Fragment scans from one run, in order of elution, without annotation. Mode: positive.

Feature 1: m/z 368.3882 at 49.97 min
350.3858	100
332.3693	43
349.4207	30
324.4016	28
326.3848	15
308.2930	13
312.3377	12
327.1342	10
333.2547	9
149.1602	9
135.0433	8
353.3677	6
310.3133	6
97.0990	5
111.1217	5
137.1776	4
253.2081	4
336.3965	4
95.1093	4
294.1708	4
109.1061	4
311.3641	4
266.2240	4
123.1436	4
206.1425	3
250.2490	3
178.2159	3

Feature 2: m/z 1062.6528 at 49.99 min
900.7529	100
901.7560	49

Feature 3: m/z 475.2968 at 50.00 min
419.2527	100
363.1668	15
419.9153	5
418.6524	5
457.4135	4

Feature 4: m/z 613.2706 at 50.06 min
596.2010	100
239.2076	44
340.0975	23
357.1120	7
358.0952	7
356.1078	5
594.7216	4

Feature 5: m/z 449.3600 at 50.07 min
290.1350	100
291.1734	95
431.4701	75
141.0489	73
142.0998	47
289.1199	43
308.1849	29
309.1614	26
99.1264	22
85.0734	19
143.1413	17
391.4464	16
100.1190	10
307.3092	10
389.3749	9
150.0224	8
151.1053	8
149.0130	8
432.7126	6
430.5141	5
407.4816	5
375.4228	4
109.1178	4
361.4475	4
125.1015	4
179.0942	3
165.0663	3
335.2938	3
169.0440	3
373.4150	3
193.1863	3

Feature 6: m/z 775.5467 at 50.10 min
339.2350	100
757.6161	61
184.0297	49
739.5621	17
715.6316	16
716.7058	14
758.6166	12
717.6899	11
677.6414	10
651.7552	7
603.6840	7
767.1127	6
419.2472	5
621.6303	5
629.7119	4
417.3636	4
339.8542	4
477.2225	4
185.0699	4
743.4261	4
731.7592	4
590.7131	4
566.6498	4
688.6008	3
670.7660	3
328.2276	3
645.2354	3
437.3683	3
627.6344	3

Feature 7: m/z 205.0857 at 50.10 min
135.1161	100
121.1013	99
163.1104	73
149.1299	66
195.8502	65
122.9217	60

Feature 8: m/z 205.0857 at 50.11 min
149.1109	100
109.0784	7
141.1668	6
134.1799	5
133.1116	4
163.9740	4
165.0932	4
163.1383	3

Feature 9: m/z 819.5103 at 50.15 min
819.5108	100
481.2293	54
463.2193	40
124.9373	11
176.9921	6
142.9478	5
537.2557	5
198.9739	3
339.2890	2
327.2267	2

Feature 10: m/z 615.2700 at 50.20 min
598.3375	100
597.6874	32
239.2189	31
342.0610	18
340.0706	4
596.4509	3
341.0749	3

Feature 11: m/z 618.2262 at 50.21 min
600.5486	100
599.6309	76
562.5240	26
560.4025	23
601.5562	17
557.4528	17
582.9459	13
559.6817	13
561.7561	13
339.3803	12
280.2171	11
504.2054	10
573.9111	9
558.5143	9
590.5164	8
515.6652	8
502.6068	8
575.4922	8
576.6490	7
499.9525	7
526.8792	7
532.6462	7
429.9401	6
521.9186	6
501.7323	6
497.7431	6
230.2795	6
507.4026	6
584.6898	6
433.4019	5
323.3466	5
387.3827	5
340.1876	5
459.6667	5
237.0493	5
460.4117	5

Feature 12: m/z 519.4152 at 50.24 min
501.4604	100
264.3128	27
265.2389	20
461.4756	18
463.2913	15
311.2769	13
502.5718	13
459.4682	7
151.1351	4
473.4232	4
443.5187	4
491.5624	4
253.2440	4
487.4430	4
413.3040	4
281.0305	3
484.4922	3
363.2812	3
273.3249	3
193.0861	3
269.3307	3
379.3471	3
477.7333	3
325.1043	3

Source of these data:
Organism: Homo sapiens
Acquired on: LTQ Orbitrap Velos
Sample: time: 48 h; extract: MPLEx chloroform/methanol, lipid phase; treatment: mock infection; material: primary human airway epithelial cells; method: lipidomics, positive mode, LC-MS/MS, LTQ Orbitrap Velos
Data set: Primary human airway epithelial cells lipidome response to an icMERS coronavirus
Tags: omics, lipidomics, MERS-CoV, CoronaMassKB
